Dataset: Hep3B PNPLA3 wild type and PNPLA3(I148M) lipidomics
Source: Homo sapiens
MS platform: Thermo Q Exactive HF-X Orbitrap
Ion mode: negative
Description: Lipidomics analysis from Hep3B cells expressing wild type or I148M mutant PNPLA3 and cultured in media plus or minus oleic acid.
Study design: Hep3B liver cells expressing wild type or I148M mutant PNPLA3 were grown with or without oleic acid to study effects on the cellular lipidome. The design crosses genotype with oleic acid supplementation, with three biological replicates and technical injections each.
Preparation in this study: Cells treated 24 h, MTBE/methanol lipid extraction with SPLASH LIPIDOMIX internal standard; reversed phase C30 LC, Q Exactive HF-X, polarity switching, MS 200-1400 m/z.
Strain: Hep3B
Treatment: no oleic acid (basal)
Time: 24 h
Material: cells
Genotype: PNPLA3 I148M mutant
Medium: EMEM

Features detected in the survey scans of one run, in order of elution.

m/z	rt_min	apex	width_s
424.247	1.76	1.2e5	6
391.285	1.76	7.5e4	11
612.331	1.78	5.1e4	13
485.279	1.78	5.1e4	6
293.179	1.79	3.0e5	6
524.278	1.83	1.9e5	7
325.184	1.87	2.0e5	165
588.331	1.87	1.1e5	14
250.145	1.87	8.2e4	10
478.294	1.87	4.6e4	12
450.263	1.90	2.7e5	7
564.331	1.92	7.8e4	17
471.267	1.95	8.2e4	7
552.273	1.95	5.5e4	6
476.278	1.97	7.1e4	7
528.273	2.06	6.9e4	6
483.273	2.08	2.0e5	7
526.315	2.09	1.7e5	9
337.205	2.14	1.4e5	6
438.263	2.14	5.4e4	7
264.161	2.16	1.8e5	16
378.153	2.17	4.5e4	17
552.331	2.24	6.5e4	11
451.126	2.25	6.4e4	12
464.278	2.28	7.1e4	7
590.346	2.32	4.5e4	19
381.232	2.36	1.2e5	6
699.381	2.44	7.2e4	6
495.188	2.46	2.8e5	6
381.195	2.46	6.0e4	6
473.282	2.47	2.8e5	7
425.258	2.47	5.5e4	6
271.228	2.53	3.7e4	15
609.321	2.55	1.1e5	8
670.288	2.55	6.2e4	10
219.878	2.55	4.1e4	14
1035.662	2.56	8.8e4	6
540.557	2.56	7.0e4	5
229.007	2.56	3.6e4	6
299.919	2.58	1.5e5	17
210.969	2.58	8.0e4	42
676.305	2.58	7.8e4	9
359.071	2.58	6.1e4	17
608.318	2.59	3.1e5	9
214.417	2.59	1.3e5	13
212.881	2.59	6.5e4	14
536.689	2.59	5.7e4	11
744.293	2.59	5.5e4	8
401.082	2.59	4.4e4	28
297.243	2.61	5.8e4	20
520.265	2.62	2.3e5	6
255.233	2.62	1.4e5	9
447.275	2.62	7.7e4	9
947.610	2.62	7.4e4	5
348.954	2.62	6.3e4	17
980.670	2.62	4.5e4	7
387.103	2.62	4.5e4	23
321.210	2.64	1.1e5	7
441.247	2.64	7.3e4	12
210.884	2.64	7.2e4	25
453.300	2.64	5.5e4	5
515.262	2.65	1.4e5	12
275.076	2.65	9.2e4	27
207.088	2.65	5.4e4	27
407.168	2.65	4.1e4	7
232.986	2.67	1.8e5	25
314.112	2.67	8.6e4	91
239.092	2.67	3.4e4	11
212.979	2.68	2.8e5	23
344.979	2.68	5.9e4	7
641.377	2.70	2.4e5	8
574.421	2.70	4.6e4	8
506.325	2.71	2.4e5	11
845.340	2.71	4.5e4	5
599.218	2.71	4.4e4	4
638.366	2.71	4.2e4	10
212.964	2.73	4.9e4	82
264.934	2.73	3.5e4	13
249.963	2.74	1.5e5	23
491.262	2.74	1.4e5	13
214.414	2.74	1.1e5	7
512.362	2.74	7.3e4	10
634.333	2.74	6.3e4	10
709.365	2.74	5.9e4	11
326.188	2.74	5.4e4	67
297.059	2.74	4.8e4	7
302.829	2.74	4.5e4	22
1013.730	2.74	4.3e4	5
256.955	2.74	4.2e4	20
288.293	2.76	5.7e4	8
281.249	2.76	4.0e4	20
537.327	2.76	4.0e4	4
271.016	2.77	1.7e5	25
339.200	2.77	1.3e5	136
553.325	2.77	1.1e5	6
384.935	2.79	1.2e5	16
546.281	2.81	9.2e4	8
492.266	2.84	4.5e4	14
413.246	2.84	3.5e4	11
423.275	2.85	5.6e4	13
480.310	2.87	5.5e4	9
339.233	2.87	5.0e4	14
301.217	2.95	4.0e4	10
524.336	3.03	1.1e5	12
599.320	3.11	2.6e5	6
436.283	3.11	1.1e5	7
511.304	3.14	8.0e4	8
526.351	3.16	1.0e5	12
438.299	3.19	3.9e4	7
494.325	3.19	3.9e4	12
271.228	3.24	1.2e5	8
466.294	3.25	3.1e5	7
524.300	3.25	4.1e4	11
552.367	3.31	3.7e4	12
580.362	3.36	4.5e4	13
492.310	3.39	5.1e4	7
511.304	3.42	4.8e4	7
327.233	3.49	2.4e5	12
297.243	3.49	5.3e4	13
555.155	3.62	5.0e4	6
253.217	3.67	5.0e4	11
353.143	3.68	5.8e4	11
303.233	3.79	1.1e5	12
695.434	3.79	4.4e4	26
443.262	3.84	5.5e4	7
694.430	3.88	1.2e5	17
329.033	3.96	1.1e5	45
704.337	3.96	6.7e4	11
555.155	3.96	6.1e4	6
834.294	3.96	4.3e4	4
387.103	3.96	4.2e4	5
902.282	3.96	3.8e4	5
698.320	3.97	5.0e4	15
720.446	3.97	3.8e4	11
568.107	3.97	3.7e4	6
636.349	3.99	2.6e5	11
772.324	3.99	4.3e4	12
840.312	3.99	3.8e4	16
572.330	3.99	3.5e4	10
348.954	4.00	5.6e4	20
302.830	4.00	4.3e4	13
1091.726	4.02	6.5e4	9
359.071	4.02	4.6e4	18
212.979	4.03	2.9e5	24
480.110	4.03	3.7e4	7
469.278	4.05	2.5e5	12
401.291	4.05	1.3e5	8
214.416	4.05	1.1e5	13
283.264	4.05	9.2e4	11
1003.673	4.05	8.2e4	7
265.148	4.05	3.9e4	12
477.257	4.05	3.6e4	6
548.297	4.06	3.1e5	6
232.986	4.06	2.5e5	19
271.016	4.06	1.9e5	23
384.935	4.06	1.6e5	14
299.919	4.06	9.2e4	14
610.268	4.06	8.5e4	6
214.412	4.06	6.6e4	6
616.284	4.06	6.3e4	7
684.272	4.06	5.5e4	6
264.934	4.06	5.3e4	14
391.262	4.06	4.9e4	9
344.979	4.06	4.2e4	18
280.983	4.06	3.6e4	23
430.069	4.06	3.6e4	15
594.378	4.08	2.7e5	12
368.961	4.08	4.3e4	16
678.254	4.08	3.7e4	9
506.325	4.16	2.9e5	8
552.367	4.75	5.0e4	17
464.314	4.80	2.3e5	9
554.383	4.89	5.2e4	16
299.259	4.92	7.0e4	9
582.378	4.96	1.2e5	15
466.330	4.96	4.5e4	9
494.325	5.02	6.5e4	9
635.417	5.16	9.3e4	6
407.169	5.28	4.2e4	18
227.092	5.28	3.7e4	15
255.233	5.30	2.4e5	7
316.948	5.30	1.4e5	21
293.176	5.30	1.3e5	23
481.332	5.30	7.2e4	6
400.156	5.30	6.8e4	13
294.950	5.30	6.6e4	26
371.153	5.30	6.3e4	11
508.876	5.30	5.6e4	24
440.888	5.30	4.9e4	21
301.238	5.30	4.2e4	6
550.864	5.30	3.6e4	11
355.158	5.31	1.4e5	14
310.931	5.31	9.6e4	26
743.595	5.31	8.4e4	6
207.088	5.31	7.8e4	23
409.311	5.31	6.3e4	7
452.923	5.31	6.2e4	23
829.593	5.31	3.9e4	20
333.095	5.31	3.9e4	6
766.621	5.31	3.5e4	25
514.893	5.33	9.3e4	23
473.283	5.33	9.3e4	7
214.416	5.33	5.5e4	13
760.586	5.33	4.9e4	26
588.897	5.33	4.2e4	21
299.919	5.33	3.6e4	26
212.979	5.34	2.9e5	26
239.092	5.34	3.8e4	19
271.016	5.36	1.7e5	29
344.979	5.36	4.4e4	25
759.592	5.40	4.3e4	23
232.986	5.42	1.9e5	26
764.607	5.42	1.1e5	19
737.580	5.42	9.1e4	25
840.622	5.42	8.8e4	24
520.910	5.42	7.5e4	26
304.914	5.42	6.0e4	28
288.937	5.42	3.7e4	32
250.965	5.42	3.5e4	25
715.613	5.43	6.9e4	24
372.901	5.43	4.3e4	18
381.174	5.45	1.7e5	12
264.934	5.45	8.2e4	21
576.863	5.45	5.0e4	17
274.977	5.45	4.2e4	19
857.569	5.45	3.6e4	9
735.582	5.46	2.3e5	25
742.632	5.46	1.8e5	23
397.169	5.46	7.9e4	12
368.961	5.46	6.8e4	24
214.413	5.46	6.4e4	9
210.884	5.46	4.8e4	26
385.939	5.46	3.8e4	9
811.582	5.48	1.6e5	24
378.918	5.48	1.1e5	26
446.906	5.48	9.5e4	24
327.254	5.48	6.7e4	6
758.588	5.48	6.3e4	25
300.975	5.48	4.9e4	23
362.941	5.48	3.9e4	30
221.154	5.48	3.8e4	22
650.868	5.48	3.8e4	16
839.619	5.49	1.6e5	23
426.171	5.49	9.0e4	11
357.280	5.49	6.6e4	13
582.881	5.49	5.4e4	26
738.583	5.49	3.7e4	26
348.954	5.51	6.0e4	26
533.292	5.95	4.5e4	5
622.409	6.01	3.5e4	16
596.393	6.04	1.6e5	15
534.357	6.07	1.1e5	8
508.341	6.11	2.9e5	7
758.588	6.15	3.5e4	19
859.588	6.18	2.8e5	16
738.583	6.18	4.3e4	19
736.585	6.20	9.9e4	25
812.586	6.20	5.0e4	17
760.586	6.20	5.0e4	23
715.613	6.21	7.7e4	17
816.607	6.21	4.4e4	14
744.598	6.21	4.2e4	14
214.413	6.23	3.9e4	10
742.632	6.24	1.3e5	28
811.583	6.24	9.6e4	16
839.619	6.26	7.8e4	17
446.376	6.26	7.6e4	9
467.214	6.33	5.1e4	8
581.208	6.33	4.2e4	5
407.247	6.44	4.1e4	8
747.617	6.50	1.5e5	74
744.598	6.60	4.0e4	69
725.642	6.68	3.0e5	75
727.648	6.69	3.8e4	43
580.399	6.76	3.6e4	15
760.586	6.77	5.6e4	50
327.291	6.82	5.9e4	6
494.362	6.87	1.1e5	11
582.414	6.93	7.5e4	14
839.487	7.00	1.6e5	6
773.642	7.07	4.6e4	32
409.311	7.08	6.8e4	26
1043.051	7.08	5.5e4	22
214.411	7.08	5.4e4	12
300.975	7.11	4.1e4	11
1045.066	7.11	3.9e4	34
815.487	7.12	1.9e5	6
742.632	7.14	1.5e5	43
737.580	7.14	9.9e4	76
368.961	7.14	8.0e4	9
399.184	7.14	6.2e4	10
816.607	7.14	6.2e4	11
588.898	7.14	3.9e4	12
473.283	7.14	3.6e4	7
274.977	7.14	3.6e4	12
839.619	7.15	2.0e5	9
726.645	7.15	1.5e5	71
283.264	7.15	1.2e5	5
520.910	7.15	1.1e5	13
316.948	7.15	1.0e5	12
383.190	7.15	8.4e4	10
452.923	7.15	7.5e4	12
309.280	7.15	5.4e4	6
758.588	7.15	4.7e4	18
789.529	7.15	4.2e4	7
508.876	7.15	3.8e4	12
650.868	7.15	3.7e4	11
481.332	7.15	3.7e4	7
214.414	7.17	4.8e4	8
716.616	7.17	3.9e4	16
789.472	7.26	4.9e4	5
593.406	7.29	1.1e5	8
661.440	7.32	6.4e4	6
691.504	7.38	5.3e4	12
871.184	7.46	3.7e4	4
743.636	7.48	7.8e4	67
329.233	7.48	4.2e4	13
735.582	7.49	2.7e5	78
811.583	7.49	2.2e5	8
212.910	7.49	2.0e5	162
839.619	7.49	1.8e5	8
861.593	7.49	1.7e5	9
1001.477	7.49	1.3e5	6
214.412	7.49	1.2e5	9
715.613	7.49	9.4e4	65
348.954	7.49	7.8e4	11
275.076	7.49	7.4e4	52
1063.446	7.49	6.5e4	7
995.460	7.49	6.2e4	6
218.877	7.49	5.9e4	30
738.583	7.49	5.6e4	10
773.641	7.49	5.1e4	11
857.570	7.49	4.6e4	10
407.169	7.49	4.4e4	5
791.613	7.49	3.8e4	6
717.612	7.49	3.5e4	18
232.986	7.51	1.6e5	17
743.595	7.51	8.8e4	11
1069.464	7.51	8.7e4	6
691.456	7.51	6.3e4	10
1131.433	7.51	4.7e4	6
1137.452	7.51	4.6e4	6
227.981	7.51	3.7e4	9
296.893	7.51	3.7e4	27
216.381	7.51	3.5e4	5
473.282	7.52	6.5e4	5
242.994	7.52	5.2e4	39
359.071	7.52	4.3e4	15
840.540	7.52	4.2e4	16
302.831	7.52	3.9e4	8
280.983	7.52	3.8e4	39
385.938	7.52	3.8e4	5
816.540	7.52	3.6e4	14
1123.038	7.52	3.4e4	18
288.140	7.54	3.9e4	7
650.440	7.55	8.4e4	13
562.388	7.60	2.5e5	7
506.361	7.60	4.9e4	9
717.519	7.61	1.6e5	11
859.476	7.61	5.7e4	6
695.470	7.61	4.7e4	17
1211.031	7.64	3.8e4	15
858.548	7.66	4.8e4	10
694.467	7.69	1.0e5	16
582.881	7.69	3.7e4	62
717.472	7.72	1.7e5	14
624.425	7.72	6.0e4	11
664.435	7.80	3.6e4	6
885.490	7.92	3.7e4	8
843.518	7.95	2.1e5	7
214.412	8.06	3.8e4	23
879.503	8.09	5.0e4	6
705.519	8.14	1.0e5	11
901.546	8.18	6.3e4	6
226.965	8.18	3.7e4	28
767.488	8.20	8.8e4	7
329.033	8.21	1.6e5	190
829.488	8.24	1.6e5	6
842.556	8.26	2.0e5	19
866.556	8.26	5.2e4	15
869.575	8.28	3.6e4	24
214.410	8.29	3.5e4	8
229.905	8.31	4.2e4	80
935.506	8.31	3.8e4	7
743.488	8.35	1.7e5	27
868.570	8.35	6.7e4	30
896.545	8.37	7.2e4	13
735.531	8.37	4.1e4	10
754.503	8.38	6.9e4	12
778.503	8.38	5.9e4	11
731.488	8.40	1.1e5	14
691.456	8.41	9.8e4	7
763.561	8.41	6.3e4	16
690.451	8.41	6.1e4	5
844.567	8.41	5.5e4	19
791.488	8.43	5.8e4	8
1082.648	8.43	5.4e4	7
708.485	8.44	5.3e4	12
1269.731	8.46	7.0e4	7
731.535	8.46	6.7e4	24
